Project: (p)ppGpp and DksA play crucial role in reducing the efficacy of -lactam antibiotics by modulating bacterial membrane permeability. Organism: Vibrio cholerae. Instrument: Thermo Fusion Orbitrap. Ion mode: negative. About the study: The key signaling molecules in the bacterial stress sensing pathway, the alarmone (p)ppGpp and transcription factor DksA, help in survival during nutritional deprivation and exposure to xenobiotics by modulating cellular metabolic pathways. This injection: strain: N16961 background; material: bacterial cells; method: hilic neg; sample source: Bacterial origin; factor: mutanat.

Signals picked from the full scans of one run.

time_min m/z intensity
6.62 402.7498 6.9e3
6.62 502.7241 6.8e3
6.62 225.1861 6.4e3
6.62 438.7264 6.2e3
6.62 404.7471 6.2e3
6.62 246.8321 5.6e3
6.62 118.0409 5.6e3
6.62 670.8486 5.1e3
6.62 164.0352 4.7e3
6.65 258.0386 3.0e4
6.65 292.8586 1.1e4
6.65 366.7911 9.0e3
6.65 276.9499 8.9e3
6.65 135.9208 8.1e3
6.65 234.1581 6.7e3
6.65 102.9566 5.6e3
6.65 221.0667 5.4e3
6.65 143.9913 5.1e3
6.65 201.1133 5.1e3
6.65 164.0209 5.1e3
6.65 372.8645 4.8e3
6.65 187.1339 4.5e3
6.65 375.2486 4.5e3
6.65 171.8742 4.4e3
6.68 388.8384 1.8e4
6.68 274.1410 1.1e4
6.68 135.0310 8.8e3
6.68 486.8154 8.5e3
6.68 274.8874 7.8e3
6.68 462.7711 7.1e3
6.68 268.8141 6.5e3
6.68 478.7450 6.3e3
6.68 191.1077 6.2e3
6.68 143.9155 6.2e3
6.68 123.0086 5.7e3
6.68 298.9318 5.6e3
6.68 480.7424 5.3e3
6.68 330.8146 5.1e3
6.68 132.0201 4.9e3
6.68 414.8813 4.4e3
6.71 563.1832 5.5e4
6.71 503.1622 4.9e4
6.71 539.1389 2.7e4
6.71 726.1319 1.9e4
6.71 99.0062 1.8e4
6.71 91.0300 9.6e3
6.71 748.1132 7.9e3
6.71 328.8173 7.7e3
6.71 368.8538 5.8e3
6.71 158.9116 5.1e3
6.71 396.9089 5.1e3
6.71 93.0092 5.0e3
6.71 179.0561 4.8e3
6.74 245.1144 3.9e4
6.74 764.0874 3.0e4
6.74 702.0869 2.7e4
6.74 740.0429 1.9e4
6.74 356.1595 1.8e4
6.74 650.1362 1.8e4
6.74 109.0406 1.3e4
6.74 802.0434 1.2e4
6.74 279.2332 7.9e3
6.74 378.2281 7.1e3
6.74 202.9604 6.7e3
6.74 194.9058 5.7e3
6.74 271.2281 4.8e3
6.74 119.9468 4.7e3
6.74 218.0065 4.5e3
6.76 116.9723 5.8e4
6.76 118.9694 1.9e4
6.76 254.8848 1.1e4
6.76 155.0461 9.0e3
6.76 248.9734 7.4e3
6.76 155.0713 7.0e3
6.76 488.8130 5.9e3
6.76 562.7455 5.9e3
6.76 119.0249 5.8e3
6.76 136.0402 5.1e3
6.76 354.8594 5.1e3
6.76 230.8403 4.8e3
6.79 281.0910 2.6e4
6.79 174.9924 1.3e4
6.79 344.7912 1.2e4
6.79 406.8099 1.1e4
6.79 135.0310 9.9e3
6.79 178.8429 9.8e3
6.79 159.9652 8.7e3
6.79 510.8598 8.7e3
6.79 180.8400 8.1e3
6.79 366.8565 7.6e3
6.79 262.8456 5.9e3
6.79 212.8741 5.9e3
6.79 222.9416 5.4e3
6.82 231.1351 2.5e4
6.82 273.0320 1.6e4
6.82 502.7896 1.2e4
6.82 228.8481 1.1e4
6.82 176.8433 1.1e4
6.82 504.7869 9.5e3
6.82 346.7886 9.1e3
6.82 540.7453 8.0e3
6.82 246.8143 7.4e3
6.82 578.7195 6.9e3
6.82 136.8630 6.5e3
6.82 542.7430 5.7e3
6.82 248.8115 5.7e3
6.82 167.9832 5.4e3
6.85 642.1700 4.8e4
6.85 270.8588 3.1e4
6.85 236.8613 2.0e4
6.85 272.8563 1.7e4
6.85 167.8775 1.6e4
6.85 624.8109 1.4e4
6.85 326.8252 1.4e4
6.85 134.9255 1.3e4
6.85 424.8023 1.1e4
6.85 722.7879 8.6e3
6.85 370.8151 8.5e3
6.85 328.8227 7.2e3
6.85 94.9804 6.5e3
6.85 524.7724 6.3e3
6.85 408.7709 6.3e3
6.85 172.9578 6.0e3
6.85 604.7256 5.1e3
6.85 160.9680 5.0e3
6.85 177.0920 4.5e3
6.88 252.8926 5.3e4
6.88 394.8595 2.9e4
6.88 492.8368 2.3e4
6.88 160.9492 2.1e4
6.88 334.8384 2.1e4
6.88 526.8339 2.1e4
6.88 370.8333 1.7e4
6.88 432.8154 1.7e4
6.88 116.9594 1.3e4
6.88 169.8772 1.2e4
6.88 662.7670 1.2e4
6.88 566.7877 1.2e4
6.88 352.8677 1.2e4
6.88 468.8106 1.2e4
6.88 530.7926 1.0e4
6.88 396.8575 8.0e3
6.88 434.8135 6.7e3
6.91 280.8875 5.1e4
6.91 378.8646 4.5e4
6.91 114.9801 4.5e4
6.91 665.2151 4.0e4
6.91 189.0880 3.6e4
6.91 350.8697 3.6e4
6.91 492.8553 3.4e4
6.91 328.9007 3.4e4
6.91 574.8189 3.3e4
6.91 286.8901 3.1e4
6.91 590.8323 3.1e4
6.91 384.8672 3.1e4
6.91 296.8825 2.9e4
6.91 476.8417 2.7e4
6.91 448.8468 2.6e4
6.91 688.8098 2.4e4
6.91 672.7958 2.3e4
6.91 157.0098 2.2e4
6.91 564.7899 1.9e4
6.91 386.8648 1.7e4
6.91 227.0440 1.7e4
6.91 688.7906 1.6e4
6.91 648.8553 1.6e4
6.91 482.8443 1.6e4
6.91 288.8874 1.5e4
6.91 230.9235 1.5e4
6.91 546.8239 1.5e4
6.91 576.8167 1.5e4
6.91 156.9717 1.3e4
6.91 254.8908 1.3e4
6.91 478.8397 1.2e4
6.91 664.7645 1.0e4
6.91 316.8641 9.5e3
6.91 336.8539 9.4e3
6.91 484.8419 9.0e3
6.91 430.8548 8.9e3
6.91 241.0849 7.8e3
6.91 626.8091 7.7e3
6.91 414.8413 7.4e3
6.91 264.9610 6.9e3
6.91 314.9803 6.6e3
6.91 512.8181 4.9e3
6.94 686.8116 5.3e4
6.94 452.9201 4.7e4
6.94 508.8866 3.9e4
6.94 492.8727 3.6e4
6.94 118.9306 3.2e4
6.94 452.9015 2.3e4
6.94 224.1657 2.1e4
6.94 550.8788 1.9e4
6.94 298.9171 1.8e4
6.94 139.9755 1.7e4
6.94 354.9245 1.4e4
6.94 157.5152 1.4e4
6.94 156.4688 1.3e4
6.94 144.9543 1.3e4
6.94 130.9573 1.0e4
